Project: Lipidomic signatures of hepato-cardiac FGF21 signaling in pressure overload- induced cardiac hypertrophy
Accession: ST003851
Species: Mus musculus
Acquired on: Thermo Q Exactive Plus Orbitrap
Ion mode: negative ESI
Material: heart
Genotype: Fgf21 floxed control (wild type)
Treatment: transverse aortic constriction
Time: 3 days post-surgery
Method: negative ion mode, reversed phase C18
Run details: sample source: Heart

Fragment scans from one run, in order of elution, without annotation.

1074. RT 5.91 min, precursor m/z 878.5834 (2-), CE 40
Peak m/z | 818.564 | 330.252 | 280.237 | 329.249 | 279.233 | 331.255 | 817.559 | 818.716 | 281.241 | 168.041
I | 100 | 23 | 19 | 17 | 17 | 11 | 10 | 6 | 6 | 4

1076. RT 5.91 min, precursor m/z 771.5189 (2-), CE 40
Peak m/z | 771.521 | 281.248 | 279.232 | 152.995 | 307.263
I | 100 | 66 | 36 | 12 | 6

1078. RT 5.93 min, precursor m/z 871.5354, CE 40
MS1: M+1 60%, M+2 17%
Peak m/z | 871.540 | 78.957 | 269.248 | 241.011 | 152.995 | 303.235 | 96.968 | 846.831 | 723.602 | 830.786 | 489.378 | 594.764 | 613.235 | 409.219 | 272.874 | 115.920 | 280.152
I | 100 | 60 | 53 | 38 | 15 | 12 | 10 | 10 | 10 | 9 | 9 | 9 | 9 | 8 | 8 | 8 | 7

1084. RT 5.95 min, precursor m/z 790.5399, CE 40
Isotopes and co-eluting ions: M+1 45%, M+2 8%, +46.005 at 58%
Peak m/z | 327.234 | 78.958 | 790.546 | 375.232 | 303.233 | 239.239 | 279.234 | 283.243 | 480.309 | 703.464 | 748.447 | 140.011 | 281.250 | 413.674 | 239.860 | 105.110 | 123.989
I | 100 | 94 | 55 | 34 | 30 | 27 | 26 | 23 | 15 | 14 | 13 | 13 | 13 | 11 | 10 | 10 | 9

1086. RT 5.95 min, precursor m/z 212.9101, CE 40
Peak m/z | 118.923 | 212.910 | 192.990 | 144.989 | 164.996 | 112.984 | 152.995 | 68.994 | 116.994
I | 100 | 30 | 17 | 7 | 6 | 6 | 5 | 5 | 5

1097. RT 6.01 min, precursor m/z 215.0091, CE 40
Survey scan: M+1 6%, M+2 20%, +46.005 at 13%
Peak m/z | 215.010 | 144.008 | 166.992 | 194.987 | 128.994 | 195.007 | 175.000 | 116.994 | 154.993 | 171.102 | 171.019 | 153.127 | 144.990 | 126.998 | 68.997 | 201.128 | 181.092 | 110.982 | 120.990 | 115.919
I | 100 | 10 | 10 | 9 | 5 | 5 | 3 | 3 | 2 | 2 | 2 | 2 | 2 | 2 | 2 | 2 | 1 | 1 | 1 | 1

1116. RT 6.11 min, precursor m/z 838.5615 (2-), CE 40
Peak m/z | 778.541 | 329.249 | 241.217 | 303.232 | 168.042
I | 100 | 36 | 32 | 7 | 4

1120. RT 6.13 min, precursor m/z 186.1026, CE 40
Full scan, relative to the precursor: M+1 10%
Peak m/z | 186.103 | 170.072 | 115.919 | 99.924 | 116.994 | 127.888 | 145.076 | 142.896 | 166.992 | 158.892 | 153.934 | 111.893 | 182.079 | 125.829
I | 100 | 16 | 11 | 8 | 5 | 3 | 3 | 2 | 2 | 2 | 2 | 2 | 2 | 1

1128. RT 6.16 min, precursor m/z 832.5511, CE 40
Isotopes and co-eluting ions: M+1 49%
Peak m/z | 772.534 | 78.957 | 327.235 | 281.225 | 748.818 | 224.754 | 745.491 | 163.942 | 129.094 | 380.019 | 99.923
I | 100 | 62 | 46 | 31 | 27 | 25 | 23 | 22 | 20 | 19 | 17

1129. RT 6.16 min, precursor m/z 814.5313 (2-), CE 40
Peak m/z | 814.533 | 328.238 | 327.232 | 306.251 | 329.240 | 305.248 | 754.531 | 307.255 | 283.243 | 284.244 | 503.296 | 279.234 | 140.009 | 196.038 | 504.305 | 303.230 | 449.642 | 449.036 | 1279.047 | 183.940 | 133.514 | 127.269 | 132.393 | 169.044
I | 100 | 39 | 38 | 23 | 20 | 19 | 16 | 13 | 12 | 8 | 8 | 8 | 6 | 6 | 6 | 5 | 5 | 5 | 4 | 4 | 4 | 4 | 4 | 3

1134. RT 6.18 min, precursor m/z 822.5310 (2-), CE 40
Peak m/z | 822.531 | 303.233 | 281.248 | 762.541 | 283.264 | 255.233 | 329.250 | 152.994 | 327.233 | 256.237 | 1478.209 | 165.072 | 915.574 | 263.026 | 259.244
I | 100 | 40 | 32 | 12 | 9 | 8 | 7 | 6 | 5 | 5 | 4 | 4 | 3 | 3 | 3

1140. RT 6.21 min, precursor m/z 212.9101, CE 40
Peak m/z | 118.923 | 212.911 | 192.990 | 68.994 | 112.984
I | 100 | 26 | 8 | 5 | 4

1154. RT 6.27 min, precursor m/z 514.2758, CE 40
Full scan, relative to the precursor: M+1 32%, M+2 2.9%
Peak m/z | 99.924 | 116.927 | 514.276 | 115.919 | 485.272 | 145.930
I | 100 | 74 | 45 | 39 | 14 | 9

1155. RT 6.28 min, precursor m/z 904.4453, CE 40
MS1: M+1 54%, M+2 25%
Peak m/z | 78.957 | 904.444 | 196.894 | 179.891 | 99.924 | 115.919 | 560.208 | 98.948 | 842.418 | 180.898 | 116.927 | 886.442 | 248.914 | 502.204 | 194.916 | 122.984 | 130.943 | 788.494 | 820.833 | 343.229 | 682.368 | 194.879 | 500.190 | 141.905
I | 100 | 60 | 50 | 40 | 34 | 23 | 12 | 11 | 10 | 10 | 9 | 8 | 8 | 8 | 7 | 7 | 6 | 6 | 5 | 5 | 5 | 5 | 4 | 4

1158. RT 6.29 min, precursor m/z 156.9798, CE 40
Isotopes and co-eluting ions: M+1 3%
Peak m/z | 113.925
I | 100

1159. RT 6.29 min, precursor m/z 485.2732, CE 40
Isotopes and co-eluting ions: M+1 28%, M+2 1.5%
Peak m/z | 116.927 | 115.919 | 485.274 | 99.924
I | 100 | 98 | 20 | 9

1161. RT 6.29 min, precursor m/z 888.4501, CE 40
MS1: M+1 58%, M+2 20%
Peak m/z | 78.957 | 196.895 | 888.448 | 179.891 | 279.232 | 99.925 | 828.411 | 870.441 | 115.919 | 152.995 | 141.958 | 196.037 | 180.899 | 884.420 | 329.247 | 114.948 | 96.968 | 225.856 | 274.270 | 111.998
I | 100 | 44 | 40 | 35 | 30 | 28 | 20 | 20 | 14 | 12 | 10 | 9 | 9 | 8 | 7 | 7 | 6 | 6 | 6 | 5

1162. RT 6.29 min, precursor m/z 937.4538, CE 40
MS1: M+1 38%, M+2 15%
Peak m/z | 78.957 | 579.201 | 845.446 | 196.037 | 629.218 | 279.233 | 535.209 | 288.978 | 140.010 | 122.000 | 797.995 | 624.862 | 183.215 | 182.022 | 336.187
I | 100 | 36 | 18 | 12 | 12 | 10 | 10 | 7 | 6 | 6 | 5 | 5 | 5 | 5 | 4

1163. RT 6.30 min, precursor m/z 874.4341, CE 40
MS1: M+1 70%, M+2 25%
Peak m/z | 78.957 | 874.438 | 196.894 | 327.233 | 267.233 | 279.233 | 179.891 | 99.924 | 814.548 | 856.429 | 530.198 | 115.919 | 814.401 | 152.994 | 180.899 | 601.837 | 278.187 | 114.948 | 147.863 | 168.041 | 375.734 | 139.977 | 96.968 | 213.054
I | 100 | 42 | 40 | 32 | 31 | 28 | 27 | 26 | 25 | 19 | 19 | 18 | 16 | 12 | 12 | 11 | 10 | 10 | 9 | 9 | 9 | 8 | 8 | 8

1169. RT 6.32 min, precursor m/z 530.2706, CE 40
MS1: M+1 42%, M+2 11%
Peak m/z | 161.893 | 115.919 | 99.925 | 116.927 | 160.891 | 144.922 | 261.933 | 108.075 | 144.879 | 153.834
I | 100 | 99 | 66 | 51 | 45 | 9 | 8 | 8 | 8 | 8

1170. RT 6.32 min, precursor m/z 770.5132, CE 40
Peak m/z | 327.233 | 78.958 | 283.243 | 770.514 | 460.283 | 140.011 | 442.273 | 59.012 | 196.037 | 476.923 | 204.068
I | 100 | 33 | 31 | 29 | 21 | 11 | 7 | 6 | 5 | 4 | 4

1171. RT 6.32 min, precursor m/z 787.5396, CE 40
Peak m/z | 78.958 | 787.540 | 327.233 | 505.285 | 328.237 | 281.249 | 140.011 | 279.233 | 280.235 | 284.245 | 430.185 | 283.245 | 412.059 | 63.075 | 95.010 | 75.873 | 117.013
I | 100 | 46 | 26 | 25 | 20 | 18 | 17 | 16 | 9 | 6 | 6 | 6 | 5 | 5 | 5 | 5 | 5

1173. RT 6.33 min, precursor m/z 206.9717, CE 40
Peak m/z | 162.982 | 118.992 | 164.895 | 206.972 | 75.002 | 166.992 | 186.998 | 116.994 | 92.994 | 68.994
I | 100 | 84 | 30 | 28 | 28 | 17 | 15 | 14 | 11 | 6

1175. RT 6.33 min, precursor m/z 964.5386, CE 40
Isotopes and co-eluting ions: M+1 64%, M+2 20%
Peak m/z | 115.919 | 158.975
I | 100 | 23

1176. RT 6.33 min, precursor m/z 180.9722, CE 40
Peak m/z | 136.982 | 92.992 | 180.972 | 68.994 | 132.989 | 160.985 | 161.002
I | 100 | 74 | 13 | 5 | 4 | 4 | 4

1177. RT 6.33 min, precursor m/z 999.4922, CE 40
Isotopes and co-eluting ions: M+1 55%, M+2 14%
Peak m/z | 149.936 | 91.930 | 90.932 | 193.926 | 90.922 | 192.928 | 107.925 | 109.940 | 829.239 | 93.946 | 452.794 | 159.196 | 766.778 | 79.012 | 212.890 | 181.043
I | 100 | 95 | 88 | 68 | 44 | 28 | 25 | 21 | 17 | 17 | 14 | 13 | 13 | 13 | 12 | 11

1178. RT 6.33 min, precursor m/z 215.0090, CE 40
Peak m/z | 215.010 | 144.008 | 194.987 | 195.007 | 166.992 | 128.994 | 116.995 | 175.000 | 171.102 | 130.994 | 171.019 | 125.096 | 147.006 | 92.994
I | 100 | 10 | 9 | 6 | 4 | 4 | 3 | 3 | 3 | 2 | 2 | 2 | 2 | 2

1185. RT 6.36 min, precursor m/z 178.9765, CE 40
Peak m/z | 134.987 | 90.997 | 92.994 | 159.005 | 130.992 | 178.977 | 111.004 | 158.987 | 151.076 | 138.998 | 128.994 | 108.990 | 132.097 | 118.993 | 50.003
I | 100 | 63 | 23 | 16 | 15 | 15 | 9 | 7 | 6 | 6 | 5 | 5 | 5 | 5 | 4

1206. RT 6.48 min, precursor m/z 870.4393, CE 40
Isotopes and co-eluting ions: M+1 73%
Peak m/z | 78.957 | 196.894 | 99.924 | 179.892 | 870.441 | 526.201 | 852.433 | 115.919 | 810.390 | 399.231 | 180.899 | 731.081 | 458.708 | 98.947 | 542.196 | 265.244 | 60.937
I | 100 | 41 | 35 | 28 | 27 | 20 | 17 | 17 | 13 | 11 | 10 | 8 | 7 | 7 | 6 | 6 | 5

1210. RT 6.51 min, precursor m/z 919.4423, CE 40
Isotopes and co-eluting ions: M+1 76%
Peak m/z | 78.957 | 563.207 | 827.432 | 112.984 | 270.965 | 460.281 | 252.958 | 461.287 | 535.216 | 187.892 | 573.418 | 68.994 | 139.906 | 140.010 | 537.231 | 438.399 | 334.241
I | 100 | 42 | 21 | 21 | 12 | 10 | 10 | 10 | 10 | 8 | 7 | 7 | 7 | 6 | 6 | 6 | 5

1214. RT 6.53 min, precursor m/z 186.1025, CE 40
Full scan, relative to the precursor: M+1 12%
Peak m/z | 186.103 | 170.072 | 142.897 | 158.892 | 116.994 | 166.992 | 97.930 | 73.957 | 83.902
I | 100 | 16 | 10 | 7 | 7 | 6 | 3 | 3 | 3

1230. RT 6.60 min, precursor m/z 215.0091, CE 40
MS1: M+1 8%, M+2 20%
Peak m/z | 215.010 | 144.008 | 194.987 | 166.991 | 128.994 | 116.994 | 195.006 | 175.000 | 172.004 | 147.004 | 51.019 | 99.956
I | 100 | 11 | 9 | 9 | 5 | 5 | 5 | 4 | 2 | 2 | 2 | 1

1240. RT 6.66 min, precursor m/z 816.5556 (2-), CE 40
Peak m/z | 816.557 | 327.233 | 281.248 | 283.243 | 506.326 | 224.069 | 168.042 | 229.195
I | 100 | 80 | 78 | 21 | 14 | 7 | 7 | 3

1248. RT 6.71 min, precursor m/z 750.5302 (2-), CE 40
Peak m/z | 690.509 | 227.201 | 255.233 | 303.232 | 267.232 | 168.042
I | 100 | 81 | 76 | 22 | 17 | 8

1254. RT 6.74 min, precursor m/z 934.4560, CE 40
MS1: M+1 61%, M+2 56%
Peak m/z | 196.894 | 78.957 | 830.424 | 179.892 | 283.263 | 115.919 | 98.947 | 99.924 | 788.526 | 114.948 | 847.422 | 419.259 | 152.995 | 141.959 | 180.899 | 587.648 | 463.159 | 116.927 | 481.064 | 838.443
I | 100 | 68 | 46 | 24 | 24 | 18 | 13 | 10 | 10 | 10 | 10 | 8 | 8 | 8 | 7 | 6 | 6 | 6 | 5 | 5

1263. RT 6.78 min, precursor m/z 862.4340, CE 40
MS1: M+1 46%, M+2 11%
Peak m/z | 78.957 | 179.891 | 255.232 | 99.924 | 196.894 | 518.198 | 844.424 | 115.919 | 152.994 | 141.959 | 802.391 | 281.249 | 180.898 | 536.208 | 222.935 | 494.478 | 114.948 | 488.800 | 116.927 | 119.113 | 290.197 | 282.250
I | 100 | 29 | 28 | 25 | 25 | 20 | 17 | 15 | 14 | 11 | 11 | 9 | 6 | 6 | 6 | 6 | 6 | 5 | 5 | 5 | 5 | 5

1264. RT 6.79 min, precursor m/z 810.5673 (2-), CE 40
Peak m/z | 750.546 | 279.232 | 301.217 | 466.332 | 750.682 | 723.504
I | 100 | 36 | 22 | 8 | 5 | 4

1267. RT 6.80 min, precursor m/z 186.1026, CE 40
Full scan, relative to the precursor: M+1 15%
Peak m/z | 186.103 | 170.071 | 145.075 | 116.994 | 92.994 | 166.991 | 158.892 | 89.086 | 99.925 | 97.040
I | 100 | 20 | 6 | 4 | 3 | 2 | 2 | 2 | 2 | 2

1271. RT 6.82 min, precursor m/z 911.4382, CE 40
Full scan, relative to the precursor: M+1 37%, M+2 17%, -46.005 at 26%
Peak m/z | 78.957 | 555.202 | 255.234 | 196.037 | 819.427 | 527.207 | 511.210 | 214.941 | 509.198 | 833.671 | 187.892 | 605.236 | 430.478 | 166.143 | 225.230 | 254.012 | 98.881 | 66.894
I | 100 | 30 | 21 | 15 | 14 | 13 | 11 | 9 | 8 | 8 | 8 | 7 | 7 | 6 | 6 | 6 | 6 | 6

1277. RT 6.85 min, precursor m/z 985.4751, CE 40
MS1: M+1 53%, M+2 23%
Peak m/z | 78.957 | 985.480 | 196.894 | 116.927 | 115.919 | 967.467 | 98.948 | 179.891 | 99.924 | 180.900 | 283.266 | 981.440 | 806.416 | 562.064 | 386.758 | 314.659 | 949.464 | 933.268 | 206.975 | 444.326
I | 100 | 87 | 49 | 36 | 31 | 30 | 30 | 29 | 29 | 21 | 13 | 12 | 11 | 10 | 10 | 10 | 10 | 10 | 9 | 9

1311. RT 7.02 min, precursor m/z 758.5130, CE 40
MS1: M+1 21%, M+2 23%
Peak m/z | 327.234 | 78.958 | 758.518 | 283.243 | 448.280 | 448.372 | 187.820 | 122.161 | 495.013 | 676.009 | 721.290
I | 100 | 38 | 35 | 32 | 15 | 13 | 12 | 11 | 11 | 10 | 10

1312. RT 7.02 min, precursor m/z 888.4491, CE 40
Peak m/z | 78.957 | 196.894 | 179.891 | 99.924 | 281.249 | 544.215 | 828.411 | 888.454 | 152.994 | 284.268 | 115.919 | 283.265 | 870.439 | 96.968 | 562.224 | 114.948 | 285.269 | 180.899 | 241.013 | 141.959 | 227.138 | 476.237
I | 100 | 32 | 24 | 23 | 20 | 16 | 13 | 11 | 10 | 9 | 8 | 8 | 8 | 7 | 7 | 6 | 6 | 5 | 5 | 4 | 4 | 4

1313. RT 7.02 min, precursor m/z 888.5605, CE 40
Peak m/z | 78.957 | 196.894 | 179.891 | 281.248 | 544.214 | 828.407 | 99.924 | 870.442 | 152.995 | 115.919 | 96.968 | 114.948 | 141.959 | 284.267 | 588.184 | 283.265 | 180.899 | 285.269 | 241.013 | 492.885
I | 100 | 35 | 24 | 22 | 21 | 18 | 18 | 15 | 13 | 13 | 9 | 9 | 7 | 6 | 6 | 6 | 5 | 5 | 5 | 4

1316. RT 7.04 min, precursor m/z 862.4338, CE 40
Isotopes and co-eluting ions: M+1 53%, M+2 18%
Peak m/z | 78.957 | 862.426 | 196.894 | 255.233 | 179.891 | 99.924 | 518.198 | 802.392 | 844.422 | 115.919 | 152.995 | 141.959 | 180.899 | 114.948 | 196.036 | 536.207 | 760.490 | 96.968 | 283.263 | 116.926
I | 100 | 48 | 47 | 35 | 33 | 29 | 23 | 19 | 19 | 16 | 16 | 10 | 10 | 9 | 6 | 6 | 5 | 4 | 4 | 4

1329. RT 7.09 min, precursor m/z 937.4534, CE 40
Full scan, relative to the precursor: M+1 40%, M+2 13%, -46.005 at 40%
Peak m/z | 78.957 | 581.220 | 845.448 | 281.249 | 196.038 | 537.229 | 270.966 | 627.206 | 880.148 | 479.297 | 288.976 | 654.975 | 229.101
I | 100 | 47 | 21 | 21 | 15 | 14 | 14 | 10 | 10 | 9 | 9 | 8 | 8

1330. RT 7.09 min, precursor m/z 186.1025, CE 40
Peak m/z | 186.103 | 170.072 | 116.995 | 68.994 | 99.925 | 182.997 | 183.847
I | 100 | 17 | 8 | 4 | 4 | 4 | 4

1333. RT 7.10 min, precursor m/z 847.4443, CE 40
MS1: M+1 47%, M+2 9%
Peak m/z | 847.447 | 78.957 | 115.919 | 179.891 | 196.894 | 116.927 | 255.234 | 99.924 | 180.899 | 281.249 | 152.994 | 811.421 | 172.953 | 236.925 | 620.894
I | 100 | 64 | 31 | 23 | 21 | 20 | 12 | 11 | 9 | 9 | 5 | 5 | 4 | 4 | 4

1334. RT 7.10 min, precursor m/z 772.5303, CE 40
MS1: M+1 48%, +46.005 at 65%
Peak m/z | 329.249 | 772.531 | 78.958 | 460.284 | 641.448 | 624.213 | 417.259 | 226.864 | 285.260 | 117.965 | 336.936 | 61.022
I | 100 | 28 | 24 | 14 | 6 | 6 | 5 | 5 | 5 | 5 | 4 | 4

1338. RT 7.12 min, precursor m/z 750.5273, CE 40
Peak m/z | 78.957 | 690.565 | 750.527 | 168.042 | 282.252 | 283.256 | 281.249 | 255.234 | 256.237 | 689.568
I | 100 | 62 | 30 | 24 | 20 | 10 | 10 | 6 | 5 | 5

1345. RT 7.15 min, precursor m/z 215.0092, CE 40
Peak m/z | 215.010 | 144.008 | 194.987 | 166.992 | 195.006 | 128.995 | 116.994 | 175.001 | 153.127
I | 100 | 13 | 8 | 4 | 4 | 4 | 4 | 2 | 2

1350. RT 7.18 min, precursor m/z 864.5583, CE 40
Peak m/z | 864.562 | 804.556 | 327.234 | 78.957 | 269.248 | 283.242 | 494.326 | 280.237 | 241.012 | 284.266 | 279.232 | 243.018 | 285.270 | 152.995 | 537.233 | 283.269 | 525.000 | 348.234 | 210.913 | 255.974 | 317.097 | 156.900 | 61.896
I | 100 | 94 | 91 | 88 | 84 | 20 | 19 | 18 | 15 | 13 | 12 | 11 | 10 | 10 | 10 | 10 | 9 | 9 | 8 | 8 | 8 | 8 | 8
